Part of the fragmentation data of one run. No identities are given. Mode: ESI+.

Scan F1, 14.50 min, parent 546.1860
mz,intensity
245.0970,8
256.1260,6
284.1341,14
285.1331,4
302.0840,25
358.1561,4
399.2191,6
414.1320,2
415.1220,3
489.4371,2
499.4441,6
500.1810,100
501.1341,31
502.1471,4
503.0350,3
511.0961,4
517.2930,6
518.1810,79
519.1021,13
527.1981,10
528.2261,24
529.2510,8

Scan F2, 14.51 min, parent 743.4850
mz,intensity
298.3000,8
415.3960,15
433.4391,14
441.0670,8
444.1750,7
459.1831,6
461.1741,24
602.3160,6
614.3340,100
615.3530,39
626.2840,44
627.2690,15
629.1940,12
631.1980,8
672.4490,7
697.0790,7
698.3990,12
716.2470,9
724.1511,12
725.2040,31
726.3200,9
734.2640,8

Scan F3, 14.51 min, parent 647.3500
mz,intensity
298.1411,4
300.0581,7
371.1330,5
463.2140,13
506.1690,5
512.1611,5
518.1860,6
530.7980,6
534.2451,43
535.2230,4
541.3930,12
548.3000,4
557.0980,5
562.3821,5
576.3730,4
602.2640,22
603.2820,61
604.2151,10
619.3221,100
620.3121,12
629.3310,6
630.3431,8

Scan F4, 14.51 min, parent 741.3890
mz,intensity
552.3830,22
561.3431,27
577.1241,28
610.0660,31
614.3340,26
627.9230,33
629.3691,26
645.1950,30
688.1600,25
695.2590,46
696.3150,36
697.2000,54
698.1920,25
704.1690,45
705.2200,38
706.2921,34
712.3520,27
713.3690,38
714.3591,82
722.3951,32
723.2130,95
724.2241,100

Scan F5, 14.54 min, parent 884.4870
mz,intensity
431.1711,4
556.3641,3
567.3300,5
573.3480,4
601.2831,10
669.3441,7
686.4061,4
696.3771,7
714.3751,19
743.2690,3
753.3750,13
754.3680,3
770.7521,3
771.3961,25
772.4280,3
782.3851,4
839.3860,6
856.4051,72
857.4830,12
866.4370,100
867.4680,30

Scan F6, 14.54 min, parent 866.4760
mz,intensity
491.1880,10
509.2970,14
532.2541,17
548.2761,30
549.2690,15
566.2960,42
583.3240,15
623.3580,13
651.3651,38
679.3791,26
696.3511,29
713.3110,11
719.3720,12
735.3641,11
736.3661,10
753.3810,100
754.4001,34
781.3450,31
838.4921,97
839.4820,43
848.4051,51
849.4341,27

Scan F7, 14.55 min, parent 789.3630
mz,intensity
431.2171,4
488.2491,5
573.2590,23
574.2510,7
583.2420,3
601.2980,100
602.2960,26

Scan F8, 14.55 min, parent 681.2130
mz,intensity
217.1741,3
245.0631,19
274.1441,7
302.0930,13
303.1320,2
380.1660,41
381.2811,7
392.1130,3
420.1291,4
437.1561,49
438.0511,6
500.1010,3
518.2101,100
519.1671,23
534.2101,3
546.0731,10
636.1830,24
637.1971,11
663.2200,32
664.2161,12

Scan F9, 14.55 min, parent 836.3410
mz,intensity
284.2361,8
286.1170,19
341.1741,10
381.1720,4
399.1971,100
400.2431,18
410.1740,6
420.1520,7
438.1590,15
439.2641,7
456.1951,66
457.0980,13
551.2780,20
664.1931,10
666.3080,63
667.3431,21
703.3600,24
704.3011,6
721.3171,46
722.3381,23
739.3420,8
818.2220,8

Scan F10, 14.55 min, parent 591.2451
mz,intensity
358.1711,15
380.3941,14
397.3661,16
403.0831,16
475.2971,29
476.1721,17
478.1300,29
493.2461,15
516.2531,14
524.2310,13
544.1840,28
546.0681,30
547.2350,22
554.2460,34
555.2460,17
559.9781,15
562.1910,35
563.3260,77
564.2320,16
572.1951,100
573.2140,71
574.1440,27

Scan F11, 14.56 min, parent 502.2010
mz,intensity
300.1601,73
301.0600,11
343.0741,25
344.0911,11
371.1131,11
387.1041,12
389.1761,16
390.1460,9
403.2070,18
431.8961,11
445.0670,9
454.2301,35
456.1390,18
458.2111,10
459.1500,11
466.1581,16
467.1861,13
473.3651,10
474.2521,69
475.2811,30
484.1920,100
485.2161,44

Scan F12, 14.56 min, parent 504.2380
mz,intensity
301.0551,22
333.1000,26
339.0251,18
373.1780,25
387.1920,25
389.1220,11
390.1781,30
392.4061,18
415.1211,21
429.0981,12
430.2391,12
457.1031,14
458.2440,19
459.2350,32
468.2010,32
473.0970,15
475.2301,42
476.1811,66
477.2220,13
485.1680,70
486.1711,100
487.2310,62

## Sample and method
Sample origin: Trichophyton erinacei
Acquired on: Orbitrap Fusion
Sample: material: culture broth extract; medium: Sabouraud dextrose broth; strain: IMI 101051; extract: HP-20 resin, acetone eluate
Data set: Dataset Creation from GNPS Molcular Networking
